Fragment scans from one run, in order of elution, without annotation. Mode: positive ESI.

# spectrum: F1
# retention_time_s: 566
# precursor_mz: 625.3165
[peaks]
m/z 622.031 I 100
m/z 623.037 I 22
m/z 540.006 I 15
m/z 209.082 I 11
m/z 123.040 I 8
m/z 311.149 I 8
m/z 477.991 I 7
m/z 558.026 I 7
m/z 195.098 I 6
m/z 323.150 I 6
m/z 475.996 I 6
m/z 137.055 I 6
m/z 295.114 I 6
m/z 181.083 I 5
m/z 267.123 I 5
m/z 455.987 I 5
m/z 313.163 I 5
m/z 309.128 I 5
m/z 325.157 I 5
m/z 393.969 I 5
m/z 415.976 I 5
m/z 193.079 I 5

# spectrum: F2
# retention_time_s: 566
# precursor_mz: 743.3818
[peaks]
m/z 184.073 I 100
m/z 605.556 I 18
m/z 137.054 I 15
m/z 223.092 I 11
m/z 109.099 I 8
m/z 329.158 I 7
m/z 123.039 I 7
m/z 207.103 I 7
m/z 427.251 I 7
m/z 399.199 I 6
m/z 309.128 I 6
m/z 251.127 I 6
m/z 185.072 I 6
m/z 383.202 I 5
m/z 353.192 I 5
m/z 365.132 I 5
m/z 351.182 I 5
m/z 339.138 I 5

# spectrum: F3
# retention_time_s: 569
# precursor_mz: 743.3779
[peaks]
m/z 184.073 I 100
m/z 123.037 I 13
m/z 137.054 I 12
m/z 605.551 I 10
m/z 209.078 I 8
m/z 121.061 I 7
m/z 185.076 I 7
m/z 251.126 I 6
m/z 86.094 I 6
m/z 363.182 I 6
m/z 425.220 I 6
m/z 253.105 I 6
m/z 181.085 I 5
m/z 179.064 I 5
m/z 97.100 I 5
m/z 279.159 I 5
m/z 125.001 I 4
m/z 195.099 I 4
m/z 309.175 I 4

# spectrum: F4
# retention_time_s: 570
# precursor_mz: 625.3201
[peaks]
m/z 622.031 I 100
m/z 623.036 I 24
m/z 540.001 I 18
m/z 477.991 I 11
m/z 123.040 I 11
m/z 137.054 I 9
m/z 541.010 I 8
m/z 476.000 I 7
m/z 237.108 I 6
m/z 181.081 I 5
m/z 295.150 I 5
m/z 558.010 I 5
m/z 209.081 I 5
m/z 329.160 I 5
m/z 223.095 I 4
m/z 413.977 I 4
m/z 197.080 I 4
m/z 195.096 I 4
m/z 393.973 I 4
m/z 323.146 I 4
m/z 221.110 I 4
m/z 309.958 I 4

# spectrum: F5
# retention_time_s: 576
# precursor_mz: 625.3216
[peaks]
m/z 622.031 I 100
m/z 623.036 I 24
m/z 540.003 I 17
m/z 123.041 I 10
m/z 123.076 I 8
m/z 209.079 I 8
m/z 137.055 I 7
m/z 477.990 I 6
m/z 125.021 I 5
m/z 558.014 I 5
m/z 181.082 I 5
m/z 393.974 I 5
m/z 415.968 I 5
m/z 475.996 I 4
m/z 331.956 I 4
m/z 269.938 I 4
m/z 313.159 I 4
m/z 413.981 I 4
m/z 353.950 I 4
m/z 279.124 I 4
m/z 367.175 I 4
m/z 325.173 I 3

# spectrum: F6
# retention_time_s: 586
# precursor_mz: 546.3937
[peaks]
m/z 374.380 I 100
m/z 392.390 I 29
m/z 375.388 I 27
m/z 123.038 I 13
m/z 546.387 I 13
m/z 98.981 I 12
m/z 277.144 I 9
m/z 393.393 I 9
m/z 163.111 I 9
m/z 95.080 I 9
m/z 195.100 I 9
m/z 472.365 I 8
m/z 528.380 I 8
m/z 269.140 I 8
m/z 181.088 I 8
m/z 139.073 I 7
m/z 155.007 I 7
m/z 107.046 I 7
m/z 97.063 I 7
m/z 313.151 I 7
m/z 184.074 I 6
m/z 179.106 I 6

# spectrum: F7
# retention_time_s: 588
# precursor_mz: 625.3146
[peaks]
m/z 622.029 I 100
m/z 623.036 I 24
m/z 540.006 I 18
m/z 393.971 I 12
m/z 558.018 I 11
m/z 181.082 I 11
m/z 123.039 I 11
m/z 237.112 I 10
m/z 223.096 I 7
m/z 477.988 I 7
m/z 337.122 I 6
m/z 193.080 I 6
m/z 207.097 I 6
m/z 311.148 I 6
m/z 323.188 I 5
m/z 475.995 I 5
m/z 221.124 I 5
m/z 325.167 I 5
m/z 209.082 I 5
m/z 321.138 I 5
m/z 351.963 I 5
m/z 455.986 I 5

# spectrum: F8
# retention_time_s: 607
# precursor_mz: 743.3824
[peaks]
m/z 184.073 I 100
m/z 123.039 I 10
m/z 605.554 I 10
m/z 185.076 I 6
m/z 137.053 I 5
m/z 209.076 I 5
m/z 86.092 I 5
m/z 255.120 I 5
m/z 237.111 I 4
m/z 269.135 I 4
m/z 97.097 I 4

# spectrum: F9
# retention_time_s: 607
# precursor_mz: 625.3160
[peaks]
m/z 622.029 I 100
m/z 540.009 I 27
m/z 623.035 I 23
m/z 123.037 I 11
m/z 279.118 I 9
m/z 341.157 I 8
m/z 475.988 I 8
m/z 193.083 I 8
m/z 365.194 I 7
m/z 558.012 I 7
m/z 477.983 I 7
m/z 295.153 I 7
m/z 237.107 I 6
m/z 269.132 I 6
m/z 393.973 I 6
m/z 339.152 I 6
m/z 197.077 I 6
m/z 253.104 I 5
m/z 455.987 I 5
m/z 221.110 I 5
m/z 307.152 I 5
m/z 367.178 I 5

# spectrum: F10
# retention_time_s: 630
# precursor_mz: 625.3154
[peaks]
m/z 622.032 I 100
m/z 623.032 I 21
m/z 540.006 I 17
m/z 323.148 I 12
m/z 165.053 I 12
m/z 477.997 I 11
m/z 137.055 I 11
m/z 123.037 I 11
m/z 255.120 I 10
m/z 193.085 I 9
m/z 558.021 I 9
m/z 253.142 I 9
m/z 207.100 I 8
m/z 209.076 I 7
m/z 239.090 I 7
m/z 309.167 I 7
m/z 197.080 I 7
m/z 237.109 I 7
m/z 251.123 I 7
m/z 325.154 I 7
m/z 383.204 I 7
m/z 313.124 I 7

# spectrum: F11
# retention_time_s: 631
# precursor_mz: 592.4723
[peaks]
m/z 104.104 I 100
m/z 184.073 I 60
m/z 592.473 I 57
m/z 123.039 I 16
m/z 124.997 I 15
m/z 195.100 I 11
m/z 590.452 I 11
m/z 137.055 I 10
m/z 589.455 I 10
m/z 86.092 I 10
m/z 279.118 I 9
m/z 323.150 I 9
m/z 293.134 I 9
m/z 345.192 I 8
m/z 139.076 I 8
m/z 105.107 I 7
m/z 240.099 I 7
m/z 277.150 I 7
m/z 277.106 I 7
m/z 211.087 I 6
m/z 237.107 I 6
m/z 363.180 I 6

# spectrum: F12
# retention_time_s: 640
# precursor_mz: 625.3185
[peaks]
m/z 622.031 I 100
m/z 623.034 I 28
m/z 123.039 I 17
m/z 540.006 I 15
m/z 195.098 I 14
m/z 558.016 I 13
m/z 237.110 I 11
m/z 137.056 I 11
m/z 255.120 I 9
m/z 455.983 I 8
m/z 181.083 I 8
m/z 339.142 I 8
m/z 311.154 I 7
m/z 123.079 I 7
m/z 267.119 I 7
m/z 165.047 I 7
m/z 179.064 I 6
m/z 197.078 I 6
m/z 476.004 I 6
m/z 179.104 I 6
m/z 307.149 I 6
m/z 325.201 I 6

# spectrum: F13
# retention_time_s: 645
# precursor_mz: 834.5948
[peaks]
m/z 264.269 I 100
m/z 184.073 I 82
m/z 236.238 I 81
m/z 492.479 I 58
m/z 282.281 I 23
m/z 265.275 I 20
m/z 237.241 I 20
m/z 493.485 I 19
m/z 474.469 I 13
m/z 252.269 I 13
m/z 254.250 I 11
m/z 224.239 I 10
m/z 476.482 I 10
m/z 123.038 I 9
m/z 475.477 I 8
m/z 185.076 I 7
m/z 462.472 I 7
m/z 237.112 I 6
m/z 137.056 I 6
m/z 494.484 I 6
m/z 255.121 I 5
m/z 164.077 I 5

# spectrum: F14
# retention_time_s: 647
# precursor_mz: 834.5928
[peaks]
m/z 184.073 I 100
m/z 236.239 I 66
m/z 264.271 I 60
m/z 492.478 I 35
m/z 237.243 I 18
m/z 282.283 I 14
m/z 493.484 I 13
m/z 254.249 I 13
m/z 224.236 I 12
m/z 123.041 I 11
m/z 265.273 I 10
m/z 474.471 I 7
m/z 476.483 I 6
m/z 329.158 I 5
m/z 211.095 I 5
m/z 387.196 I 5
m/z 475.486 I 5
m/z 252.269 I 5
m/z 399.202 I 5
m/z 185.077 I 5
m/z 255.119 I 5
m/z 409.189 I 4

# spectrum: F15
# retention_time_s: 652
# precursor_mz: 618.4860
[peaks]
m/z 123.038 I 100
m/z 104.104 I 95
m/z 618.490 I 91
m/z 540.005 I 87
m/z 184.076 I 73
m/z 329.160 I 68
m/z 165.090 I 50
m/z 558.014 I 36
m/z 615.462 I 36
m/z 277.179 I 34
m/z 195.100 I 33
m/z 181.084 I 32
m/z 323.148 I 29
m/z 339.145 I 29
m/z 265.107 I 28
m/z 475.990 I 28
m/z 207.101 I 27
m/z 357.147 I 26
m/z 179.103 I 26
m/z 264.267 I 25
m/z 307.151 I 24
m/z 557.416 I 24

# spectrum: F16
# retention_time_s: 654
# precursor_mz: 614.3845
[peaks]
m/z 264.270 I 100
m/z 138.054 I 71
m/z 265.274 I 20
m/z 168.063 I 18
m/z 282.282 I 18
m/z 252.270 I 16
m/z 126.053 I 16
m/z 520.508 I 12
m/z 123.040 I 12
m/z 181.086 I 10
m/z 197.078 I 10
m/z 137.055 I 10
m/z 144.065 I 9
m/z 186.076 I 9
m/z 255.122 I 8
m/z 521.516 I 6
m/z 96.041 I 6
m/z 204.086 I 6
m/z 502.501 I 6
m/z 104.104 I 5
m/z 311.150 I 5
m/z 253.108 I 5

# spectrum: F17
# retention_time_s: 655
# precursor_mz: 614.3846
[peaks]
m/z 264.270 I 100
m/z 138.053 I 66
m/z 265.273 I 17
m/z 168.064 I 15
m/z 282.280 I 13
m/z 252.270 I 11
m/z 126.054 I 10
m/z 204.086 I 9
m/z 123.040 I 8
m/z 181.085 I 7
m/z 144.064 I 7
m/z 186.076 I 7
m/z 96.041 I 6
m/z 255.120 I 5
m/z 139.057 I 4
m/z 137.055 I 4
m/z 256.265 I 3
m/z 109.027 I 3
m/z 85.026 I 3
m/z 283.283 I 3
m/z 521.514 I 3
m/z 502.502 I 3

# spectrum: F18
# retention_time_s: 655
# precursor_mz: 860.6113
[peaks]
m/z 262.254 I 100
m/z 184.073 I 62
m/z 518.497 I 32
m/z 280.266 I 20
m/z 263.257 I 17
m/z 519.499 I 9
m/z 250.256 I 8
m/z 185.077 I 4
m/z 500.487 I 4
m/z 264.266 I 4
m/z 123.039 I 3

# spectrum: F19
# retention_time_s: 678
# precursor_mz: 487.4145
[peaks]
m/z 487.414 I 100
m/z 123.039 I 6
m/z 181.080 I 5
m/z 197.079 I 5
m/z 165.051 I 5
m/z 485.395 I 4
m/z 209.082 I 4
m/z 237.110 I 4
m/z 109.098 I 4

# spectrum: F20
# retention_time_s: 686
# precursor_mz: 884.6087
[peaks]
m/z 884.608 I 100
m/z 184.073 I 23
m/z 123.037 I 3
m/z 209.079 I 3
m/z 283.021 I 3
m/z 605.551 I 3
m/z 197.077 I 3
m/z 239.125 I 2
m/z 311.148 I 2
m/z 211.093 I 2
m/z 253.101 I 2
m/z 265.142 I 2
m/z 137.059 I 2
m/z 146.980 I 2
m/z 423.239 I 2
m/z 629.516 I 2
m/z 181.082 I 2
m/z 367.173 I 2
m/z 255.119 I 2
m/z 183.061 I 2
m/z 185.074 I 2
m/z 164.080 I 1

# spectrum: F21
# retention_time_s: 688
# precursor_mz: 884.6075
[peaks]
m/z 884.608 I 100
m/z 184.072 I 17
m/z 123.040 I 3
m/z 181.081 I 2
m/z 185.078 I 2
m/z 197.077 I 1
m/z 443.229 I 1
m/z 309.166 I 1
m/z 251.090 I 1
m/z 253.140 I 1
m/z 437.219 I 1
m/z 293.172 I 1
m/z 209.081 I 1
m/z 369.196 I 1
m/z 309.145 I 1
m/z 605.556 I 1
m/z 365.114 I 1
m/z 311.150 I 1
m/z 137.057 I 1
m/z 365.162 I 1
m/z 101.057 I 1
m/z 179.100 I 1

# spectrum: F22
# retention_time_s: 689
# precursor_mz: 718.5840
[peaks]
m/z 184.073 I 100
m/z 575.505 I 13
m/z 361.275 I 12
m/z 538.521 I 12
m/z 300.293 I 11
m/z 123.040 I 10
m/z 282.282 I 7
m/z 539.523 I 6
m/z 185.075 I 6
m/z 520.511 I 6
m/z 264.268 I 6
m/z 318.303 I 6
m/z 137.054 I 5
m/z 209.076 I 5
m/z 255.121 I 5
m/z 181.082 I 4
m/z 237.114 I 4
m/z 329.161 I 4
m/z 576.509 I 3
m/z 256.261 I 3
m/z 253.107 I 3
m/z 715.556 I 3

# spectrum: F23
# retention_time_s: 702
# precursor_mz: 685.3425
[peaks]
m/z 184.073 I 100
m/z 123.039 I 16
m/z 137.055 I 13
m/z 255.123 I 12
m/z 181.085 I 10
m/z 197.079 I 8
m/z 209.078 I 8
m/z 251.123 I 8
m/z 193.087 I 7
m/z 121.060 I 7
m/z 183.063 I 6
m/z 323.151 I 6
m/z 307.154 I 6
m/z 195.095 I 6
m/z 237.108 I 5
m/z 369.186 I 5
m/z 223.097 I 5
m/z 337.164 I 5
m/z 253.107 I 5
m/z 311.151 I 5
m/z 97.063 I 4
m/z 367.174 I 4

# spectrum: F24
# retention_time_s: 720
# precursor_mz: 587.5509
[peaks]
m/z 587.552 I 100
m/z 585.486 I 25
m/z 123.039 I 17
m/z 137.055 I 12
m/z 329.156 I 11
m/z 195.099 I 11
m/z 181.082 I 10
m/z 197.075 I 9
m/z 325.167 I 7
m/z 529.459 I 7
m/z 527.453 I 6
m/z 327.141 I 6
m/z 209.078 I 6
m/z 341.167 I 5
m/z 211.095 I 5
m/z 253.139 I 5
m/z 313.161 I 5
m/z 153.051 I 5
m/z 251.124 I 4
m/z 295.136 I 4
m/z 193.080 I 4
m/z 237.103 I 4

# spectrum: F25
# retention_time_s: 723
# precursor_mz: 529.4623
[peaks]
m/z 529.462 I 100
m/z 527.447 I 17
m/z 123.038 I 15
m/z 181.082 I 9
m/z 209.078 I 9
m/z 197.078 I 8
m/z 121.061 I 8
m/z 267.123 I 8
m/z 123.077 I 6
m/z 195.099 I 6
m/z 223.100 I 5
m/z 179.068 I 5
m/z 255.121 I 5
m/z 253.105 I 5
m/z 283.116 I 5
m/z 137.055 I 5
m/z 281.137 I 5
m/z 527.281 I 4
m/z 221.111 I 4
m/z 473.399 I 4
m/z 237.109 I 4
m/z 323.144 I 3

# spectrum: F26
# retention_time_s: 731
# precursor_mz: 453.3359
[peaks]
m/z 187.036 I 100
m/z 123.041 I 11
m/z 188.041 I 10
m/z 453.337 I 8
m/z 237.109 I 6
m/z 209.077 I 4
m/z 251.130 I 4
m/z 221.119 I 4
m/z 193.082 I 4
m/z 121.061 I 4
m/z 137.054 I 3
m/z 165.051 I 3
m/z 223.094 I 3
m/z 181.082 I 3

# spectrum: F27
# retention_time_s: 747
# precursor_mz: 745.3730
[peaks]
m/z 184.073 I 100
m/z 123.040 I 17
m/z 255.124 I 13
m/z 251.128 I 11
m/z 137.057 I 10
m/z 329.159 I 10
m/z 181.081 I 10
m/z 605.551 I 9
m/z 743.612 I 8
m/z 183.060 I 7
m/z 195.099 I 7
m/z 193.083 I 7
m/z 197.077 I 7
m/z 385.189 I 6
m/z 211.097 I 6
m/z 209.079 I 6
m/z 223.092 I 6
m/z 441.207 I 5
m/z 343.173 I 5
m/z 121.059 I 5
m/z 387.198 I 5
m/z 381.183 I 5

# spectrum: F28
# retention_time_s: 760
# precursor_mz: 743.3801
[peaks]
m/z 184.072 I 100
m/z 123.040 I 21
m/z 237.111 I 20
m/z 137.056 I 17
m/z 255.122 I 17
m/z 181.083 I 14
m/z 193.083 I 13
m/z 124.997 I 11
m/z 197.082 I 11
m/z 399.197 I 10
m/z 385.190 I 9
m/z 381.188 I 9
m/z 183.063 I 8
m/z 325.163 I 8
m/z 267.118 I 8
m/z 309.170 I 8
m/z 311.146 I 8
m/z 329.161 I 8
m/z 383.172 I 7
m/z 221.118 I 7
m/z 125.018 I 7
m/z 179.104 I 7

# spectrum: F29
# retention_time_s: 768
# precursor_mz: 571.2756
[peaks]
m/z 123.040 I 100
m/z 181.081 I 61
m/z 325.166 I 56
m/z 137.054 I 55
m/z 569.488 I 43
m/z 193.082 I 42
m/z 329.161 I 38
m/z 209.078 I 38
m/z 121.061 I 38
m/z 223.094 I 35
m/z 195.101 I 34
m/z 221.115 I 33
m/z 267.125 I 30
m/z 251.126 I 27
m/z 237.109 I 25
m/z 197.077 I 23
m/z 255.124 I 23
m/z 569.314 I 22
m/z 165.050 I 22
m/z 179.070 I 21
m/z 263.132 I 20
m/z 239.088 I 20

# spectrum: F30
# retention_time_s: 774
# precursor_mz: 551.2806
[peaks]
m/z 123.040 I 100
m/z 137.057 I 57
m/z 179.067 I 53
m/z 221.115 I 52
m/z 251.125 I 42
m/z 197.080 I 41
m/z 309.135 I 37
m/z 279.118 I 36
m/z 295.119 I 34
m/z 253.106 I 33
m/z 293.137 I 33
m/z 181.082 I 32
m/z 165.053 I 32
m/z 223.097 I 32
m/z 237.106 I 31
m/z 193.086 I 29
m/z 163.073 I 28
m/z 323.151 I 27
m/z 309.170 I 27
m/z 209.078 I 26
m/z 267.125 I 24
m/z 183.061 I 24

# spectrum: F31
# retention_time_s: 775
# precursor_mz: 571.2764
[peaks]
m/z 123.040 I 100
m/z 137.055 I 56
m/z 181.084 I 47
m/z 121.060 I 42
m/z 195.100 I 41
m/z 197.077 I 40
m/z 253.105 I 40
m/z 313.165 I 38
m/z 221.113 I 33
m/z 237.110 I 32
m/z 209.076 I 31
m/z 193.083 I 31
m/z 329.160 I 29
m/z 293.137 I 28
m/z 255.122 I 28
m/z 269.134 I 27
m/z 267.121 I 27
m/z 311.148 I 27
m/z 279.119 I 27
m/z 569.489 I 26
m/z 283.118 I 25
m/z 253.142 I 24

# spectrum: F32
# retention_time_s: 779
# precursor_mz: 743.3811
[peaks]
m/z 184.073 I 100
m/z 123.038 I 25
m/z 137.056 I 20
m/z 385.182 I 19
m/z 255.120 I 15
m/z 253.108 I 12
m/z 195.097 I 12
m/z 223.093 I 11
m/z 181.082 I 11
m/z 209.077 I 11
m/z 295.156 I 11
m/z 293.147 I 11
m/z 237.108 I 10
m/z 197.076 I 10
m/z 267.121 I 10
m/z 179.104 I 9
m/z 325.165 I 9
m/z 193.085 I 8
m/z 329.160 I 8
m/z 196.070 I 8
m/z 163.068 I 8
m/z 183.065 I 7

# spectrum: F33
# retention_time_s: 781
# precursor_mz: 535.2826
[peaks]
m/z 264.268 I 100
m/z 282.280 I 44
m/z 252.268 I 19
m/z 265.271 I 15
m/z 533.378 I 14
m/z 123.040 I 13
m/z 235.129 I 13
m/z 255.121 I 11
m/z 533.345 I 10
m/z 193.082 I 10
m/z 283.283 I 10
m/z 237.113 I 9
m/z 153.050 I 9
m/z 533.311 I 9
m/z 209.075 I 8
m/z 181.083 I 8
m/z 137.055 I 8
m/z 265.113 I 8
m/z 197.079 I 8
m/z 535.282 I 7
m/z 207.100 I 7
m/z 221.116 I 7

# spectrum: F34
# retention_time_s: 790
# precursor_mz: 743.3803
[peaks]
m/z 184.073 I 100
m/z 123.040 I 36
m/z 181.083 I 24
m/z 197.078 I 23
m/z 137.054 I 21
m/z 255.120 I 19
m/z 369.188 I 18
m/z 195.101 I 17
m/z 385.185 I 15
m/z 193.081 I 15
m/z 209.074 I 15
m/z 237.113 I 15
m/z 267.120 I 15
m/z 741.641 I 14
m/z 381.191 I 14
m/z 325.164 I 14
m/z 251.126 I 12
m/z 383.170 I 12
m/z 741.580 I 12
m/z 425.216 I 12
m/z 295.153 I 11
m/z 329.155 I 10

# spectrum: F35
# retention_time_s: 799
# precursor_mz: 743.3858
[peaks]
m/z 184.072 I 100
m/z 209.078 I 28
m/z 137.055 I 25
m/z 253.102 I 24
m/z 255.122 I 21
m/z 179.069 I 19
m/z 197.081 I 18
m/z 123.040 I 18
m/z 193.084 I 18
m/z 195.099 I 16
m/z 329.156 I 16
m/z 325.167 I 14
m/z 351.173 I 14
m/z 381.180 I 13
m/z 363.177 I 13
m/z 385.182 I 12
m/z 383.205 I 11
m/z 181.083 I 11
m/z 253.140 I 11
m/z 207.103 I 11
m/z 121.060 I 11
m/z 309.172 I 11

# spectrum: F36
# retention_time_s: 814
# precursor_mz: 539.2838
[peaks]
m/z 282.281 I 100
m/z 283.284 I 22
m/z 299.306 I 13
m/z 123.040 I 13
m/z 281.299 I 11
m/z 237.109 I 5
m/z 293.137 I 4
m/z 235.127 I 4
m/z 221.115 I 4
m/z 223.097 I 4
m/z 181.082 I 4
m/z 197.075 I 4
m/z 267.121 I 4
m/z 209.080 I 4
m/z 195.095 I 3
m/z 193.083 I 3

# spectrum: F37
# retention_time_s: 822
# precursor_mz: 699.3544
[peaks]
m/z 184.073 I 100
m/z 123.039 I 22
m/z 181.082 I 20
m/z 255.123 I 18
m/z 267.122 I 17
m/z 325.160 I 15
m/z 193.085 I 13
m/z 137.057 I 11
m/z 385.183 I 10
m/z 381.192 I 10
m/z 697.599 I 10
m/z 223.094 I 10
m/z 369.191 I 10
m/z 329.155 I 10
m/z 197.079 I 9
m/z 351.176 I 9
m/z 121.060 I 9
m/z 337.274 I 9
m/z 221.120 I 9
m/z 269.139 I 9
m/z 209.076 I 8
m/z 185.075 I 8

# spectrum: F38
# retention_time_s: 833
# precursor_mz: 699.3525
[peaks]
m/z 184.074 I 100
m/z 123.040 I 33
m/z 181.083 I 19
m/z 255.122 I 17
m/z 381.194 I 15
m/z 183.063 I 14
m/z 137.056 I 13
m/z 193.086 I 13
m/z 341.163 I 13
m/z 237.110 I 11
m/z 369.193 I 11
m/z 195.098 I 10
m/z 697.619 I 9
m/z 383.208 I 9
m/z 293.144 I 8
m/z 209.079 I 8
m/z 267.125 I 8
m/z 221.110 I 8
m/z 329.167 I 7
m/z 223.096 I 7
m/z 353.193 I 7
m/z 397.212 I 7

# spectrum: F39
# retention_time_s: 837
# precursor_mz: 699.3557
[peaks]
m/z 184.074 I 100
m/z 123.039 I 19
m/z 137.055 I 15
m/z 329.158 I 12
m/z 181.082 I 8
m/z 369.190 I 8
m/z 313.162 I 8
m/z 223.097 I 8
m/z 197.080 I 7
m/z 193.083 I 7
m/z 255.119 I 7
m/z 383.169 I 7
m/z 195.098 I 6
m/z 385.190 I 6
m/z 323.151 I 6
m/z 251.093 I 6
m/z 697.625 I 6
m/z 399.193 I 6
m/z 209.075 I 6
m/z 381.188 I 5
m/z 267.122 I 5
m/z 183.060 I 5

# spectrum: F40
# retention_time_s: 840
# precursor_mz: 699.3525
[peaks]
m/z 184.073 I 100
m/z 123.040 I 30
m/z 137.055 I 18
m/z 181.083 I 14
m/z 197.081 I 14
m/z 697.608 I 12
m/z 255.123 I 12
m/z 209.082 I 10
m/z 207.103 I 9
m/z 195.097 I 8
m/z 325.164 I 8
m/z 267.121 I 8
m/z 223.092 I 8
m/z 313.160 I 8
m/z 383.166 I 8
m/z 211.094 I 7
m/z 353.156 I 7
m/z 121.062 I 6
m/z 251.128 I 6
m/z 263.129 I 6
m/z 179.067 I 6
m/z 343.176 I 6

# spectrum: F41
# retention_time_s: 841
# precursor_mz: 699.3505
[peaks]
m/z 184.074 I 100
m/z 181.082 I 15
m/z 123.039 I 12
m/z 255.120 I 11
m/z 197.081 I 9
m/z 209.078 I 8
m/z 137.056 I 8
m/z 697.616 I 8
m/z 251.129 I 7
m/z 223.093 I 7
m/z 267.121 I 7
m/z 293.138 I 7
m/z 369.189 I 6
m/z 387.200 I 6
m/z 367.176 I 6
m/z 341.157 I 6
m/z 183.064 I 6
m/z 351.178 I 6
m/z 337.276 I 5
m/z 295.116 I 5
m/z 295.161 I 5
m/z 193.085 I 5

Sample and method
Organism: Homo sapiens
Instrument: maXis
Preparation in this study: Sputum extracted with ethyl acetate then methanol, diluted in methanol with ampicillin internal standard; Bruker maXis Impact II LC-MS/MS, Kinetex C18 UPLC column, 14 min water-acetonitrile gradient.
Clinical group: cystic fibrosis
Method: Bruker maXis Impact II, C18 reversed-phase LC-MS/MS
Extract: ethyl acetate and methanol
Material: sputum
Study: Longitudinal CF Sputum Samples
